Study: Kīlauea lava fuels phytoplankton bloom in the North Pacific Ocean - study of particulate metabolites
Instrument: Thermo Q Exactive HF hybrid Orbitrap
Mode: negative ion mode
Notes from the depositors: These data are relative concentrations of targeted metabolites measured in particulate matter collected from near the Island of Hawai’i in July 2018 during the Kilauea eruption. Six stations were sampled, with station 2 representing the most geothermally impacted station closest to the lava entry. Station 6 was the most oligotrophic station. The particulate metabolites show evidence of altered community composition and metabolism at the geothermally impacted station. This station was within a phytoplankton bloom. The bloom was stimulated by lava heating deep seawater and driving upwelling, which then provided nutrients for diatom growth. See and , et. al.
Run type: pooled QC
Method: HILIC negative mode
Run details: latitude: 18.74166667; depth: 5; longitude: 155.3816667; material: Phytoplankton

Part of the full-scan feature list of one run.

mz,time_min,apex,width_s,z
61.0359,4.51,1.7e5,31,-
61.0041,4.51,1.7e5,18,-
281.2490,4.51,7.6e4,11,-
212.8723,4.51,5.4e4,12,-
106.9797,4.53,9.6e4,17,-
240.1436,4.54,4.8e4,6,-
107.0352,4.56,3.1e5,9,-
109.0396,4.56,1.5e5,10,-
60.9667,4.56,1.4e5,33,-
307.0518,4.56,1.2e5,22,-
233.9242,4.56,7.2e4,9,-
135.0436,4.56,6.3e4,6,-
302.0665,4.57,1.9e5,16,-
140.0095,4.57,1.7e5,21,-
249.0984,4.57,6.8e4,7,-
211.2818,4.57,6.0e4,11,-
135.0496,4.59,1.2e5,39,-
266.0897,4.60,1.0e5,16,-
61.1145,4.63,3.0e5,6,-
61.0270,4.65,2.0e5,21,-
103.0390,4.66,2.2e5,203,-
562.8746,4.66,1.4e5,33,-
227.7459,4.66,1.3e5,22,-
137.0266,4.66,7.3e4,34,-
105.9348,4.71,5.4e4,5,-
194.0756,4.73,1.5e5,12,-
258.1463,4.73,6.9e4,7,-
128.0343,4.73,5.6e4,11,-
233.1545,4.73,5.5e4,7,-
132.8670,4.73,5.2e4,10,-
60.9767,4.74,1.2e5,49,-
338.9096,4.74,8.9e4,26,-
115.0390,4.76,1.4e5,40,-
233.9242,4.76,6.7e4,5,-
93.0002,4.77,2.8e5,13,-
61.0099,4.77,9.4e4,19,-
192.9109,4.77,7.7e4,33,-
325.1849,4.79,1.1e5,16,-
428.8370,4.79,7.3e4,8,-
98.0236,4.80,6.5e4,6,-
377.1427,4.82,1.3e5,28,-
286.9124,4.82,1.1e5,31,-
196.9033,4.82,7.0e4,10,-
72.9919,4.85,1.0e5,58,-
156.9958,4.85,9.0e4,19,-
107.0352,4.87,2.0e5,7,-
357.0625,4.87,7.9e4,22,-
213.0737,4.88,2.9e5,13,-
173.9569,4.90,2.2e5,35,-
61.0169,4.90,1.6e5,10,-
210.9315,4.90,1.2e5,11,-
238.1088,4.90,7.4e4,11,-
156.9433,4.91,1.3e5,15,-
348.8698,4.91,7.9e4,33,-
185.0031,4.93,8.7e4,9,-
232.9247,4.94,3.3e5,27,-
74.9926,4.94,2.2e5,41,-
288.9091,4.96,5.0e4,9,-
292.8919,4.98,2.0e5,37,-
155.9462,4.98,1.5e5,37,-
61.0358,4.98,1.4e5,12,-
426.8389,4.98,7.3e4,32,-
246.0576,4.98,6.5e4,6,-
87.0076,4.98,5.1e4,9,-
206.0464,4.99,1.1e5,169,-
313.9314,4.99,6.4e4,10,-
60.9569,5.01,1.8e5,21,-
280.2649,5.01,1.3e5,18,-
281.2488,5.01,7.7e4,15,-
192.9110,5.04,5.8e4,5,-
227.7417,5.05,1.2e5,42,-
226.8010,5.07,1.2e5,13,-
268.0714,5.07,9.7e4,34,-
428.8374,5.07,5.9e4,7,-
438.8080,5.08,2.1e5,11,-
141.0005,5.08,1.8e5,12,-
440.8064,5.08,1.3e5,7,-
338.9101,5.08,7.8e4,9,-
212.9373,5.08,7.7e4,7,-
83.0239,5.10,3.1e5,11,-
300.8706,5.10,2.4e5,11,-
443.6444,5.10,2.0e5,7,-
61.0269,5.10,1.6e5,21,-
109.0397,5.10,1.4e5,10,-
215.8376,5.12,3.3e5,13,-
378.8483,5.12,1.5e5,9,-
188.9049,5.12,1.4e5,9,-
61.0044,5.12,1.4e5,47,-
226.8300,5.12,1.1e5,8,-
217.8357,5.13,1.4e5,13,-
112.9982,5.13,7.7e4,31,-
360.7154,5.15,8.8e4,10,-
222.9697,5.16,6.1e4,31,-
224.8034,5.19,1.7e5,15,-
148.1123,5.19,6.8e4,25,-
209.9488,5.21,1.1e5,5,-
214.0799,5.23,2.9e5,81,-
146.9651,5.24,3.0e5,9,-
273.0767,5.24,2.1e5,12,-
61.0270,5.24,1.9e5,24,-
129.0911,5.24,9.6e4,20,-
63.9913,5.26,1.4e5,13,-
60.8705,5.27,3.1e5,6,-
313.9314,5.27,2.1e5,16,-
152.0345,5.27,1.1e5,85,-
239.1068,5.27,8.5e4,16,-
426.8390,5.27,5.9e4,8,-
239.1130,5.29,6.9e4,68,-
212.8725,5.29,6.2e4,13,-
60.9567,5.30,2.1e5,58,-
61.0094,5.30,1.3e5,26,-
60.9739,5.30,9.1e4,11,-
227.7451,5.32,9.5e4,10,-
226.1085,5.32,6.5e4,7,-
61.1146,5.34,3.3e5,8,-
73.0283,5.34,2.5e5,51,-
336.3278,5.34,1.9e5,82,1
211.2818,5.34,6.9e4,7,-
118.9257,5.35,4.9e4,7,-
268.0715,5.37,7.3e4,10,-
60.9789,5.38,8.5e4,10,-
136.9358,5.38,6.0e4,10,-
132.0557,5.40,2.0e5,5,-
109.0396,5.40,1.5e5,19,-
311.1692,5.40,9.4e4,102,-
128.0342,5.40,7.4e4,13,-
61.0050,5.41,8.2e4,12,-
170.0816,5.41,5.9e4,8,-
258.1462,5.43,1.2e5,26,-
61.1146,5.44,3.4e5,14,-
60.8694,5.44,3.1e5,11,-
152.0379,5.44,1.6e5,13,-
63.9995,5.44,7.8e4,7,-
212.9374,5.44,7.0e4,23,-
116.9334,5.46,3.4e5,179,-
473.2831,5.46,1.2e5,82,-
112.9981,5.48,1.1e5,11,-
238.1087,5.48,9.0e4,6,-
124.9904,5.48,8.4e4,28,-
126.9041,5.48,7.4e4,6,-
562.8745,5.51,1.6e5,21,-
60.9743,5.52,1.1e5,23,-
338.9099,5.54,5.9e4,12,-
172.0067,5.57,3.3e5,19,-
178.0805,5.57,2.0e5,25,-
61.0359,5.57,1.7e5,22,-
192.9109,5.57,8.9e4,54,-
390.1759,5.58,2.4e5,24,-
135.0966,5.62,3.2e5,24,-
60.9666,5.62,1.4e5,8,-
196.9030,5.62,5.0e4,11,-
368.1317,5.62,4.2e4,10,-
61.0168,5.63,1.1e5,8,-
101.0232,5.63,6.0e4,7,-
279.0392,5.65,2.0e5,20,-
117.0183,5.65,6.2e4,7,-
193.0662,5.66,1.3e5,17,-
233.9243,5.66,7.8e4,14,-
220.9979,5.68,1.6e5,26,-
61.0362,5.68,1.5e5,17,-
61.0098,5.68,8.8e4,32,-
136.1013,5.68,5.9e4,13,-
243.0622,5.69,1.4e5,19,-
98.0236,5.69,7.6e4,17,-
391.1804,5.71,7.3e4,24,-
61.0273,5.72,1.7e5,15,-
118.9258,5.72,8.2e4,9,-
306.0585,5.74,8.5e4,12,-
426.8392,5.74,7.2e4,14,-
136.9358,5.74,7.0e4,17,-
60.9571,5.75,1.4e5,7,-
60.9791,5.75,1.4e5,25,-
212.9373,5.75,7.0e4,7,-
196.9032,5.75,6.3e4,10,-
117.0910,5.75,5.0e4,9,-
61.1146,5.77,2.9e5,11,-
293.8914,5.77,7.6e4,5,-
84.0079,5.79,1.2e5,14,-
381.0072,5.79,1.0e5,8,-
260.1293,5.80,6.3e4,10,-
109.0397,5.82,1.3e5,7,-
234.9215,5.82,6.3e4,8,-
87.0440,5.83,3.5e5,247,-
61.0268,5.83,1.7e5,22,-
251.0786,5.83,1.1e5,32,-
281.0364,5.83,9.0e4,8,-
149.0760,5.83,7.9e4,17,-
164.0346,5.85,1.3e5,52,-
227.7400,5.85,1.2e5,27,-
214.0803,5.88,3.1e5,52,-
61.0359,5.88,1.1e5,11,-
63.9995,5.88,8.2e4,27,-
157.0150,5.90,3.5e5,40,-
292.8918,5.90,2.7e5,71,-
199.1699,5.90,1.1e5,33,-
288.9095,5.91,7.7e4,11,-
164.0710,5.93,2.2e5,25,-
310.9025,5.93,1.8e5,77,-
411.0902,5.94,1.6e5,21,-
170.0816,5.94,5.6e4,9,-
118.9258,5.94,5.3e4,6,-
61.1146,5.96,2.6e5,8,-
60.9741,5.96,1.2e5,78,-
222.9697,5.96,5.4e4,9,-
212.8723,5.96,4.9e4,7,-
61.0089,5.97,9.3e4,12,-
325.1848,5.97,9.1e4,14,-
136.9358,5.97,6.3e4,10,-
233.1544,5.97,6.3e4,11,-
87.0076,5.97,5.3e4,7,-
286.9123,5.99,1.7e5,23,-
101.0232,5.99,7.9e4,16,-
246.0575,5.99,6.4e4,16,-
112.9982,6.01,9.0e4,9,-
61.1145,6.02,3.0e5,5,-
227.7436,6.02,1.0e5,9,-
293.8913,6.02,7.2e4,14,-
211.2817,6.02,6.2e4,18,-
60.9798,6.04,1.0e5,15,-
250.1452,6.04,9.1e4,7,-
60.9570,6.05,1.9e5,9,-
72.9919,6.05,1.0e5,20,-
206.1630,6.05,6.6e4,6,-
98.0236,6.07,7.7e4,13,-
115.0390,6.08,8.7e4,69,-
272.8836,6.10,1.8e5,84,-
172.1212,6.10,8.4e4,23,-
126.9040,6.10,8.3e4,8,-
135.9442,6.12,2.4e5,278,-
61.0271,6.13,2.0e5,12,-
134.8937,6.16,6.0e4,5,-
268.9463,6.19,3.1e5,30,-
346.9239,6.19,2.2e5,27,-
238.1086,6.19,9.1e4,30,-
426.8391,6.19,9.0e4,10,-
325.1846,6.19,8.3e4,8,-
268.0715,6.21,9.2e4,31,-
214.0803,6.22,2.7e5,58,-
61.0272,6.22,1.7e5,12,-
101.0233,6.22,7.3e4,15,-
107.0352,6.24,2.0e5,10,-
338.9099,6.24,6.6e4,23,-
194.9395,6.26,1.4e5,17,-
265.1483,6.26,9.1e4,61,-
148.1123,6.26,5.5e4,13,-
238.1279,6.27,2.4e5,107,-
212.9375,6.27,8.4e4,22,-
250.1451,6.27,7.6e4,8,-
169.0169,6.27,7.3e4,5,-
227.7426,6.29,1.3e5,19,-
206.0465,6.30,1.0e5,21,-
129.0911,6.30,7.6e4,31,-
196.9034,6.30,7.2e4,7,-
96.9837,6.33,1.7e5,49,-
195.9054,6.36,2.1e5,85,-
233.9241,6.36,9.0e4,15,-
84.0079,6.36,8.3e4,60,-
140.0709,6.36,6.7e4,8,-
313.9315,6.38,9.0e4,20,-
246.0575,6.38,6.0e4,7,-
87.0076,6.40,6.3e4,12,-
60.8694,6.41,3.3e5,9,-
123.9010,6.41,2.2e5,40,-
212.8724,6.41,5.9e4,9,-
60.9567,6.43,1.9e5,38,-
61.0170,6.44,1.0e5,7,-
281.2491,6.44,6.8e4,21,-
148.0621,6.44,6.7e4,6,-
306.0692,6.46,1.4e5,29,-
109.0397,6.46,1.0e5,9,-
61.0107,6.46,7.6e4,7,-
95.9830,6.47,2.4e5,30,-
118.9259,6.47,6.0e4,10,-
60.9738,6.49,8.1e4,19,-
98.0236,6.49,7.4e4,18,-
117.0910,6.49,5.5e4,7,-
61.0094,6.50,9.6e4,6,-
97.9985,6.50,6.7e4,9,-
346.1198,6.52,4.9e4,6,-
61.0267,6.55,1.6e5,9,-
60.9769,6.55,8.1e4,7,-
184.0069,6.57,1.2e5,29,-
152.0345,6.57,9.5e4,63,-
170.0816,6.57,7.4e4,7,-
227.7373,6.58,1.0e5,12,-
226.0832,6.60,1.1e5,12,-
137.0266,6.60,9.1e4,64,-
128.0343,6.60,6.5e4,16,-
261.1093,6.61,7.4e4,17,-
117.0910,6.61,7.0e4,10,-
213.0737,6.63,2.4e5,6,-
61.0094,6.63,1.2e5,11,-
140.9854,6.64,3.5e5,8,-
61.1146,6.64,3.5e5,15,-
92.0243,6.64,2.0e5,5,-
206.1629,6.64,9.2e4,16,-
212.8723,6.64,6.6e4,6,-
239.1130,6.64,6.4e4,56,-
169.0169,6.67,1.0e5,25,-
87.0076,6.67,7.0e4,7,-
60.8717,6.72,1.2e5,6,-
199.1699,6.72,8.8e4,28,-
234.9212,6.72,6.4e4,13,-
61.0273,6.73,1.4e5,9,-
156.0658,6.73,6.2e4,6,-
60.9666,6.75,9.8e4,5,-
101.0233,6.75,8.3e4,22,-
75.9934,6.75,7.8e4,6,-
167.0535,6.75,5.8e4,12,-
174.9614,6.75,4.8e4,15,-
140.9854,6.77,3.2e5,13,-
137.9396,6.77,9.8e4,53,-
60.8695,6.78,3.5e5,12,-
226.1084,6.78,6.9e4,19,-
212.8724,6.78,5.7e4,15,-
152.0015,6.80,7.4e4,7,-
156.9959,6.80,6.1e4,12,-
170.0815,6.81,5.5e4,6,-
117.0546,6.81,3.9e4,5,-
61.0044,6.84,1.2e5,15,-
118.9259,6.84,4.9e4,6,-
227.7380,6.86,1.1e5,9,-
233.1546,6.86,6.2e4,7,-
60.9666,6.87,1.0e5,7,-
211.2818,6.87,6.8e4,23,-
112.9981,6.89,6.3e4,16,-
115.0390,6.89,6.1e4,22,-
196.9032,6.90,5.3e4,9,-
148.1124,6.92,7.0e4,17,-
187.0606,6.92,6.5e4,7,-
119.0340,6.93,6.8e4,7,-
283.1304,6.96,2.6e5,29,-
60.9665,6.96,1.2e5,8,-
140.0708,6.98,8.3e4,28,-
61.0093,7.00,1.2e5,36,-
129.0911,7.01,6.2e4,17,-
151.0392,7.03,4.6e4,7,-
137.0266,7.04,8.9e4,27,-
130.0864,7.06,3.5e5,20,-
61.0167,7.06,1.3e5,25,-
325.1846,7.06,6.6e4,14,-
101.0233,7.07,7.5e4,24,-
159.0656,7.07,6.4e4,7,-
127.8964,7.07,6.0e4,14,-
88.0028,7.07,5.8e4,8,-
310.9025,7.09,1.9e5,15,-
157.0116,7.09,8.1e4,5,-
91.0290,7.09,5.9e4,13,-
281.2490,7.09,5.4e4,9,-
134.9596,7.10,2.2e5,27,-
313.9315,7.10,8.4e4,28,-
211.2819,7.10,5.6e4,7,-
165.0186,7.10,5.3e4,12,-
338.9099,7.12,7.6e4,29,-
192.9109,7.12,7.3e4,16,-
107.0352,7.13,1.2e5,13,-
136.9359,7.13,1.1e5,13,-
61.0041,7.13,1.1e5,6,-
60.9567,7.15,1.8e5,42,-
210.9315,7.15,1.5e5,27,-
117.0545,7.15,5.8e4,9,-
208.9342,7.18,3.3e5,35,-
473.2832,7.18,1.0e5,28,-
299.1251,7.18,9.2e4,26,-
140.9647,7.18,7.5e4,40,-
254.8823,7.18,4.6e4,6,-
233.9243,7.20,7.4e4,14,-
60.8706,7.21,2.6e5,7,-
61.0167,7.21,9.5e4,4,-
280.2647,7.21,7.2e4,14,-
87.0076,7.21,7.0e4,8,-
98.0236,7.21,6.6e4,10,-
138.0300,7.23,1.3e5,14,-
244.1305,7.23,7.0e4,10,-
123.9011,7.24,3.0e5,41,-
256.0862,7.24,1.5e5,28,-
61.0368,7.24,8.1e4,7,-
235.1213,7.26,9.3e4,19,-
157.0116,7.26,5.6e4,11,-
95.0239,7.26,5.4e4,9,-
61.0272,7.27,1.8e5,7,-
428.8374,7.27,6.5e4,13,-
159.0768,7.29,1.5e5,14,-
102.9876,7.29,9.0e4,7,-
60.9793,7.29,8.0e4,6,-
148.1123,7.29,7.5e4,14,-
120.0445,7.30,5.9e4,5,-
61.0021,7.32,2.6e5,5,-
214.0805,7.32,2.6e5,23,-
180.0521,7.32,2.3e5,15,-
156.0659,7.32,6.7e4,8,-
98.0236,7.32,6.5e4,5,-
206.0466,7.32,5.6e4,9,-
160.0608,7.33,1.2e5,6,-
178.0715,7.35,2.2e5,15,-
164.0346,7.35,1.9e5,33,-
238.1086,7.35,7.5e4,10,-
72.9919,7.36,1.3e5,29,-
280.2647,7.36,6.5e4,5,-
109.0397,7.38,2.6e5,6,-
